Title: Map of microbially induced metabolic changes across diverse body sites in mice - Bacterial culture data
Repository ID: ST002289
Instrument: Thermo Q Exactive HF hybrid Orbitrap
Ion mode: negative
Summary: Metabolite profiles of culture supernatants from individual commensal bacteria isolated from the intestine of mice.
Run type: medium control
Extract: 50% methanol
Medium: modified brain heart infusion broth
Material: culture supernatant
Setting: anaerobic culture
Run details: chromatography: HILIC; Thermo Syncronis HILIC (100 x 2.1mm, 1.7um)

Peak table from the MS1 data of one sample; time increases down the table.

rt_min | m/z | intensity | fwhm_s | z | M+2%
5.22 | 145.941 | 1.3e4 | 42 | - | -
5.22 | 426.909 | 1.2e4 | 10 | - | -
5.22 | 464.186 | 1.2e4 | 2 | - | -
5.22 | 264.086 | 1.2e4 | 2 | - | -
5.23 | 330.111 | 6.4e4 | 4 | 1 | 17
5.23 | 157.061 | 4.7e4 | 6 | - | -
5.23 | 366.107 | 4.0e4 | 10 | 1 | 56
5.23 | 114.948 | 2.9e4 | 12 | - | -
5.23 | 455.213 | 2.8e4 | 4 | - | -
5.23 | 136.991 | 2.2e4 | 6 | - | -
5.23 | 133.991 | 2.2e4 | 9 | - | -
5.23 | 547.166 | 2.1e4 | 8 | - | -
5.23 | 223.045 | 1.7e4 | 10 | - | -
5.24 | 165.040 | 3.6e4 | 10 | - | -
5.24 | 455.249 | 2.6e4 | 5 | - | -
5.24 | 89.040 | 2.2e4 | 6 | - | -
5.24 | 91.028 | 1.9e4 | 16 | - | -
5.24 | 222.076 | 1.4e4 | 7 | - | -
5.25 | 207.050 | 6.5e4 | 8 | - | -
5.25 | 129.019 | 6.1e4 | 3 | - | -
5.25 | 240.050 | 4.9e4 | 4 | - | -
5.25 | 214.071 | 2.2e4 | 8 | - | -
5.25 | 239.996 | 1.8e4 | 4 | - | -
5.25 | 429.179 | 1.4e4 | 6 | - | -
5.25 | 182.056 | 1.2e4 | 6 | - | -
5.27 | 342.165 | 9.9e4 | 5 | 1 | -
5.27 | 272.124 | 1.7e4 | 9 | - | -
5.27 | 256.129 | 1.6e4 | 8 | - | -
5.27 | 187.071 | 1.3e4 | 6 | - | -
5.28 | 111.008 | 6.6e4 | 5 | - | -
5.28 | 422.140 | 4.1e4 | 4 | - | -
5.28 | 310.064 | 4.0e4 | 5 | - | -
5.28 | 284.098 | 3.0e4 | 75 | - | -
5.28 | 321.108 | 1.4e4 | 5 | - | -
5.28 | 130.957 | 1.3e4 | 19 | - | -
5.28 | 366.126 | 1.3e4 | 3 | - | -
5.28 | 342.001 | 1.3e4 | 5 | - | -
5.28 | 114.989 | 1.3e4 | 25 | - | -
5.28 | 230.113 | 1.2e4 | 5 | - | -
5.29 | 180.972 | 4.9e4 | 23 | - | -
